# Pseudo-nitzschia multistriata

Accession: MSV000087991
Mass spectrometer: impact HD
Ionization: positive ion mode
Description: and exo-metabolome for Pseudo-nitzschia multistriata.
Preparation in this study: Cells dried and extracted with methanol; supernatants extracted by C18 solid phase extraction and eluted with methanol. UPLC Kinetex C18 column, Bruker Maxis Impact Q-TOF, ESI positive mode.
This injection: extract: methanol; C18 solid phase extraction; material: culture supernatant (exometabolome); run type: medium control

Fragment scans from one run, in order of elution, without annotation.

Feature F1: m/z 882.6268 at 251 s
Peak m/z | relative abundance
123.0444 | 2
123.0794 | 2
137.0210 | 1
173.0509 | 2
175.1195 | 2
177.0926 | 1
211.0666 | 2
223.1084 | 1
237.0861 | 2
339.1785 | 1
409.1656 | 1
436.2184 | 1
461.3170 | 3
463.3405 | 2
515.3331 | 1
527.0867 | 2
537.3493 | 2
553.8695 | 2
725.2952 | 1
794.5815 | 3
795.5756 | 2
879.5623 | 3
879.6201 | 5
880.5082 | 2
880.5870 | 2
882.6275 | 100

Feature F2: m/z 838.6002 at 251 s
Peak m/z | relative abundance
835.5748 | 2
838.5990 | 100

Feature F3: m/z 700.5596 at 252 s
Peak m/z | relative abundance
71.0369 | 4
83.0396 | 2
85.0559 | 7
86.9995 | 6
89.0157 | 57
90.0201 | 3
97.0586 | 4
99.0749 | 3
111.0771 | 4
113.0931 | 4
117.0520 | 9
127.1113 | 4
131.0341 | 4
133.0503 | 100
134.0541 | 7
141.1294 | 4
155.1473 | 5
161.0863 | 3
169.1653 | 5
175.0667 | 3
177.0831 | 51
178.0861 | 6
221.1150 | 14
225.2343 | 7
265.1444 | 4
269.2649 | 3
283.1581 | 3
309.1776 | 3
313.2950 | 12
314.2999 | 3
357.3255 | 9
371.2185 | 3
459.2739 | 9
683.5329 | 19
684.5345 | 9
700.5587 | 20

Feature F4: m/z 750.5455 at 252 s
Peak m/z | relative abundance
310.2939 | 2
323.1314 | 1
465.3116 | 1
747.5234 | 2
748.5206 | 2
750.5448 | 100

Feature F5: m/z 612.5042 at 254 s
Peak m/z | relative abundance
71.0369 | 4
72.9980 | 5
85.0559 | 8
89.0155 | 69
91.0134 | 5
97.0598 | 5
99.0749 | 4
111.0778 | 5
117.0528 | 6
133.0503 | 100
134.0525 | 5
141.1299 | 4
167.0252 | 7
177.0825 | 42
221.1158 | 6
223.0395 | 18
225.0187 | 7
225.2349 | 4
284.9925 | 21
285.9923 | 5
299.0467 | 12
303.0034 | 5
313.2931 | 8
355.0582 | 46
356.0584 | 15
357.0546 | 12
359.0160 | 13
371.0900 | 12
371.2141 | 8
372.0918 | 4
373.0797 | 5
595.4762 | 10
596.4786 | 7
609.3422 | 10
610.3416 | 9
612.4996 | 4

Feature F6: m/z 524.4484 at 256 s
Peak m/z | relative abundance
89.0148 | 42
97.0218 | 7
109.0239 | 10
109.0602 | 9
119.0467 | 9
121.0637 | 7
123.0426 | 13
125.0202 | 8
133.0503 | 23
134.0515 | 7
149.1006 | 9
163.0359 | 9
177.0851 | 15
195.0705 | 7
195.1058 | 7
205.0569 | 13
207.0708 | 9
208.0775 | 7
209.0568 | 7
249.0890 | 12
265.0851 | 7
271.1696 | 16
283.2490 | 8
310.2564 | 9
353.1541 | 8
403.1894 | 8
441.3509 | 18
445.3059 | 100
446.3152 | 15
477.3170 | 7
485.3585 | 9
521.2911 | 14
521.3417 | 11
522.3558 | 12
522.4138 | 12
522.5988 | 15

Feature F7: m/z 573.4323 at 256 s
Peak m/z | relative abundance
95.0454 | 2
105.0284 | 2
109.0596 | 2
121.0605 | 1
123.0432 | 2
133.0530 | 2
135.0808 | 1
137.0571 | 1
138.0312 | 1
140.0735 | 1
144.0116 | 2
151.0768 | 1
161.1014 | 2
165.0573 | 2
171.0848 | 1
181.0540 | 2
197.0531 | 2
215.1030 | 2
233.1669 | 1
251.0710 | 1
255.0987 | 2
263.1111 | 1
277.1978 | 4
291.1393 | 1
295.1325 | 2
357.1325 | 2
401.2782 | 1
490.3417 | 3
528.3828 | 4
529.3778 | 2
570.3112 | 2
570.4571 | 2
571.2662 | 2
571.3109 | 2
571.4139 | 10
573.4318 | 100

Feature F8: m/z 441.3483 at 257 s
Peak m/z | relative abundance
82.0274 | 1
83.0004 | 1
95.0031 | 1
97.0224 | 1
109.0605 | 4
123.0026 | 3
135.0857 | 1
137.0209 | 4
138.0677 | 1
141.0924 | 2
147.0824 | 2
151.1124 | 3
155.0379 | 4
159.0818 | 1
186.0840 | 2
195.0787 | 1
195.1103 | 3
200.2098 | 2
214.2275 | 1
228.2435 | 2
235.1070 | 1
237.0873 | 2
242.2635 | 1
295.1358 | 2
296.1096 | 2
309.1204 | 2
311.1332 | 1
357.1349 | 3
406.3950 | 2
438.3335 | 1
438.4969 | 23
439.2239 | 2
439.3334 | 5
439.4110 | 1
439.4988 | 10
441.3481 | 100

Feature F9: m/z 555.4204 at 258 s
Peak m/z | relative abundance
89.0166 | 3
97.0242 | 1
101.0179 | 1
109.0618 | 2
119.0492 | 2
121.0256 | 3
123.0032 | 5
124.0480 | 1
129.0554 | 1
133.0523 | 1
138.0307 | 1
149.0963 | 2
165.1315 | 2
167.0600 | 2
177.0591 | 1
181.0502 | 2
223.0413 | 2
237.0916 | 2
239.0648 | 1
247.1486 | 2
253.0880 | 2
255.1512 | 2
267.1014 | 2
295.1354 | 2
299.0453 | 2
307.1359 | 3
315.1638 | 3
361.2236 | 2
367.1631 | 2
403.1978 | 1
427.1877 | 1
427.2982 | 2
552.3982 | 3
553.2904 | 5
553.4059 | 5
555.4202 | 100

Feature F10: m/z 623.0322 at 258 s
Peak m/z | relative abundance
269.9185 | 4
289.9272 | 5
311.9295 | 4
331.9406 | 11
333.9355 | 4
351.9503 | 6
373.9498 | 4
393.9610 | 19
395.9598 | 4
413.9661 | 14
415.9634 | 9
455.9815 | 20
457.9761 | 7
475.9868 | 19
477.9839 | 33
478.9875 | 7
540.0037 | 88
541.0076 | 12
558.0141 | 28
623.0322 | 100

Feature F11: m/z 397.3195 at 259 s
Peak m/z | relative abundance
81.0228 | 1
93.0288 | 1
95.0435 | 2
97.0226 | 1
108.0424 | 1
109.0267 | 1
109.0614 | 1
123.0044 | 1
123.0418 | 2
125.0592 | 1
147.0834 | 1
149.0612 | 1
157.0704 | 1
163.0779 | 1
165.0604 | 1
177.1009 | 1
181.0547 | 1
191.0384 | 1
193.0566 | 2
195.0959 | 1
200.2125 | 1
201.2127 | 1
209.0576 | 1
223.0694 | 2
225.0499 | 1
237.0861 | 1
292.2830 | 7
293.2888 | 1
307.1687 | 1
324.3116 | 1
357.1357 | 9
375.1467 | 1
380.3035 | 1
395.1935 | 1
395.2957 | 1
397.3194 | 100

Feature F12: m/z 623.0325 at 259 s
Peak m/z | relative abundance
269.9190 | 5
289.9277 | 6
331.9395 | 7
351.9484 | 9
353.9435 | 4
393.9596 | 16
413.9677 | 11
415.9638 | 13
455.9801 | 16
457.9778 | 5
475.9868 | 17
477.9829 | 33
540.0024 | 83
541.0063 | 12
558.0142 | 30
621.4213 | 8
623.0328 | 100

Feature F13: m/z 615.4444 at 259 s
Peak m/z | relative abundance
97.0252 | 1
111.0406 | 1
121.0253 | 1
123.0055 | 2
123.0421 | 2
123.0786 | 1
133.0477 | 1
179.0389 | 1
179.0753 | 1
181.0548 | 2
183.0332 | 1
183.1474 | 1
193.0548 | 2
221.0863 | 1
234.1237 | 1
235.1092 | 1
253.0805 | 1
278.1771 | 1
293.1542 | 1
307.1341 | 1
311.1275 | 2
313.1485 | 1
331.1656 | 1
334.2222 | 4
339.2350 | 1
357.1427 | 1
371.1462 | 1
445.2942 | 1
489.3286 | 1
533.3656 | 11
534.3666 | 5
543.2692 | 2
595.4772 | 1
613.3448 | 4
613.4300 | 9
615.4435 | 100

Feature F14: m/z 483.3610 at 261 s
Peak m/z | relative abundance
113.0184 | 3
121.0654 | 5
123.0025 | 9
123.0429 | 9
135.0442 | 6
135.0787 | 3
151.0819 | 3
153.0559 | 4
163.1190 | 3
177.0623 | 3
179.0401 | 4
186.0604 | 4
191.0427 | 4
193.0566 | 6
209.0533 | 5
228.2485 | 4
233.0961 | 4
237.0932 | 5
251.1082 | 3
267.1085 | 3
281.1231 | 3
295.1341 | 3
335.1706 | 4
337.1619 | 5
341.2532 | 3
351.1622 | 3
352.1799 | 3
401.2799 | 38
402.2789 | 12
425.2622 | 4
427.2498 | 3
467.3671 | 6
468.3587 | 3
481.2582 | 26
481.3426 | 5
483.3599 | 100

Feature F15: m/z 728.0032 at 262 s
Peak m/z | relative abundance
89.0148 | 24
121.0632 | 6
123.0423 | 7
133.0511 | 29
144.0137 | 9
144.0383 | 8
177.0828 | 16
184.0450 | 11
188.0758 | 6
195.0710 | 12
209.0554 | 6
221.0956 | 6
221.1172 | 8
237.0888 | 11
265.0889 | 7
283.1560 | 8
299.1822 | 6
317.2007 | 6
329.1432 | 9
335.1730 | 8
367.2063 | 6
381.1826 | 8
397.1748 | 7
411.1590 | 9
441.2027 | 7
608.3936 | 6
665.4667 | 8
685.4412 | 100
686.4416 | 50
686.9590 | 8
687.4625 | 15
724.4380 | 6
725.3837 | 10
725.4758 | 14
725.5496 | 11
726.4464 | 14

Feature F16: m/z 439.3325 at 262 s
Peak m/z | relative abundance
68.9842 | 9
79.0086 | 5
81.0244 | 11
85.0563 | 5
95.0424 | 5
118.9786 | 11
121.0253 | 6
123.0037 | 10
123.0415 | 7
124.0496 | 7
137.0609 | 7
137.0969 | 8
141.0923 | 6
149.0630 | 6
149.0983 | 5
158.0483 | 6
165.0598 | 5
171.0714 | 5
183.0321 | 6
195.1107 | 5
209.0544 | 9
209.0923 | 5
219.1553 | 11
251.1071 | 7
253.1190 | 6
270.2948 | 6
277.1198 | 5
287.1871 | 59
288.1898 | 9
295.1373 | 5
305.1986 | 100
357.1336 | 20
358.1360 | 6
437.2289 | 27
437.3389 | 7
439.3316 | 34

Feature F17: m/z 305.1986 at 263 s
Peak m/z | relative abundance
97.0205 | 33
111.0410 | 32
118.9790 | 100
122.0677 | 50
123.0431 | 45
137.0593 | 28
212.2070 | 33
289.1214 | 26
290.1072 | 28
303.1352 | 70

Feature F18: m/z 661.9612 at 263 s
Peak m/z | relative abundance
85.0551 | 9
87.0005 | 8
89.0157 | 50
101.0202 | 9
131.0322 | 9
133.0503 | 100
144.0436 | 25
153.0571 | 11
166.0605 | 25
177.0830 | 47
188.0771 | 11
211.0670 | 8
221.1153 | 11
271.0970 | 24
283.1566 | 9
333.1779 | 11
373.1460 | 8
377.2039 | 14
421.2283 | 12
495.2583 | 21
496.2564 | 9
551.3242 | 23
552.3314 | 18
607.3849 | 24
613.3348 | 10
657.3681 | 14
659.4732 | 16
660.4186 | 9

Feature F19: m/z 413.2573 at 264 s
Peak m/z | relative abundance
95.0424 | 4
109.0635 | 4
121.0641 | 4
123.0022 | 6
145.0678 | 5
149.0522 | 4
153.0186 | 5
170.9756 | 8
188.9888 | 22
200.2112 | 11
201.2160 | 6
209.0582 | 6
228.2449 | 16
242.9786 | 4
267.1005 | 4
301.1255 | 71
302.1267 | 6
352.3443 | 8
353.3492 | 5
355.2163 | 5
356.2175 | 8
357.1411 | 5
366.3165 | 4
371.1511 | 100
372.1534 | 40
373.1516 | 10
389.1622 | 10
394.3914 | 17
395.3962 | 15
410.1991 | 5
410.4712 | 5
411.2044 | 7
411.3001 | 8
411.3350 | 13
411.4637 | 6
413.2577 | 85

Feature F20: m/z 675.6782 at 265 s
Peak m/z | relative abundance
83.0397 | 2
97.0592 | 3
100.0332 | 2
109.0611 | 3
111.0405 | 2
111.0772 | 4
114.0519 | 3
121.0635 | 3
123.0783 | 2
125.0954 | 2
128.0701 | 3
135.0816 | 4
139.0770 | 2
142.0882 | 3
149.0990 | 4
156.1061 | 3
163.1176 | 3
170.1240 | 2
184.1413 | 3
198.1590 | 3
212.1762 | 3
226.1923 | 2
240.2097 | 3
254.2272 | 3
268.2441 | 3
282.2606 | 2
303.2890 | 14
304.2911 | 3
321.3008 | 24
322.3043 | 6
338.3283 | 100
339.3321 | 24
340.3344 | 3
577.3920 | 2

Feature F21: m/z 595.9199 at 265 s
Peak m/z | relative abundance
85.0562 | 12
89.0152 | 76
97.0593 | 11
113.0204 | 12
113.0918 | 12
122.0585 | 12
124.0489 | 21
133.0515 | 100
144.0448 | 30
166.0589 | 38
175.0646 | 17
177.0838 | 83
221.1141 | 51
232.1048 | 11
237.1617 | 16
283.1568 | 27
333.1691 | 25
338.3237 | 25
339.3305 | 11
361.1877 | 14
377.2028 | 19
463.2484 | 11
473.3143 | 13
569.3113 | 19
593.2761 | 30
593.4182 | 13

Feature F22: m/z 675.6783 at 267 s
Peak m/z | relative abundance
83.0407 | 6
97.0595 | 8
109.0596 | 5
111.0778 | 7
114.0528 | 14
123.0429 | 5
125.0579 | 7
128.0692 | 6
135.0807 | 7
137.0975 | 7
156.1042 | 6
163.1151 | 5
167.1135 | 5
170.1235 | 5
177.1345 | 9
205.1666 | 6
212.1769 | 5
227.1061 | 6
247.1138 | 5
282.2628 | 5
303.2865 | 14
304.2954 | 6
309.1559 | 6
321.3034 | 15
322.3065 | 12
338.3284 | 100
339.3297 | 29
340.3481 | 6
345.1573 | 6
367.1361 | 10
577.3921 | 84
578.3932 | 31
579.4089 | 9
672.4794 | 7
673.4943 | 16
673.5356 | 15

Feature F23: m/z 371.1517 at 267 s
Peak m/z | relative abundance
93.0259 | 2
97.0231 | 3
98.9998 | 2
107.0437 | 4
123.0437 | 3
124.0790 | 2
142.0274 | 3
163.0441 | 2
177.1015 | 3
181.0542 | 2
200.2099 | 7
201.2162 | 2
223.0753 | 2
242.9856 | 4
268.2486 | 2
275.1811 | 2
295.1278 | 2
311.2805 | 3
352.3477 | 10
353.3471 | 8
368.4142 | 39
369.1402 | 8
369.4142 | 29
371.1517 | 100

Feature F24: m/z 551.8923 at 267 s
Peak m/z | relative abundance
89.0145 | 100
123.0429 | 22
124.0457 | 26
133.0500 | 78
144.0405 | 27
166.0612 | 32
175.0725 | 33
177.0840 | 79
195.0741 | 27
212.1370 | 26
253.0846 | 52
283.1566 | 22
333.1759 | 30
334.1807 | 21
363.1625 | 32
377.2022 | 37
397.1671 | 21
434.2506 | 25
471.3202 | 27
473.2942 | 29
489.3057 | 37
511.2809 | 29
525.2823 | 31
549.2799 | 66
549.3763 | 27
549.4413 | 24
550.2836 | 27

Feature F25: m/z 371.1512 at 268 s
Peak m/z | relative abundance
84.9861 | 3
109.0617 | 8
119.0478 | 5
123.0408 | 5
123.0806 | 3
124.0498 | 5
137.0634 | 4
139.0407 | 4
149.0631 | 4
149.1026 | 4
151.0762 | 3
159.0857 | 5
165.0243 | 3
183.0327 | 5
228.2448 | 6
284.9929 | 3
312.1494 | 3
338.1969 | 3
352.3474 | 18
353.3560 | 3
368.4152 | 39
369.1366 | 17
369.2934 | 4
369.4169 | 23
371.1518 | 100

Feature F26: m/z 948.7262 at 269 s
Peak m/z | relative abundance
73.0169 | 3
85.0560 | 3
86.9991 | 7
89.0152 | 38
97.0586 | 3
99.0718 | 3
111.0769 | 5
113.0916 | 3
117.0524 | 16
125.0961 | 5
131.0333 | 8
133.0502 | 100
134.0538 | 4
141.1291 | 5
161.0882 | 6
162.0922 | 3
169.1642 | 7
175.0679 | 9
177.0829 | 66
178.0890 | 5
183.1819 | 3
219.0978 | 5
221.1134 | 17
239.1301 | 3
253.2704 | 9
265.1451 | 11
297.2993 | 7
309.1777 | 6
327.1895 | 3
341.3272 | 20
353.2047 | 5
385.3586 | 11
397.2446 | 3
931.6996 | 11
932.7033 | 9
948.7277 | 50

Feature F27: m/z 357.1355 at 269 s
Peak m/z | relative abundance
93.0264 | 4
95.0417 | 7
99.0039 | 5
109.0250 | 6
111.0391 | 4
123.0463 | 5
145.0639 | 5
174.9883 | 4
334.9249 | 3
355.2736 | 6
357.1350 | 100

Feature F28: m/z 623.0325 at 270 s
Peak m/z | relative abundance
289.9263 | 4
312.3110 | 77
313.3145 | 16
331.9391 | 8
333.9355 | 4
351.9485 | 5
393.9589 | 16
395.9574 | 4
413.9673 | 11
415.9630 | 9
455.9816 | 15
475.9876 | 17
477.9833 | 32
478.9850 | 4
540.0028 | 86
541.0065 | 10
558.0145 | 27
621.4170 | 4
623.0321 | 100

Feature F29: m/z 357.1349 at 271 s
Peak m/z | relative abundance
84.9844 | 3
91.0104 | 2
107.0435 | 3
109.0232 | 3
123.0432 | 5
123.0791 | 3
133.0702 | 3
189.1352 | 2
209.0546 | 5
341.2022 | 5
355.2766 | 4
357.1356 | 100

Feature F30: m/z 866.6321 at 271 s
Peak m/z | relative abundance
89.0155 | 1
165.0809 | 1
202.1530 | 1
207.0983 | 3
866.6313 | 100
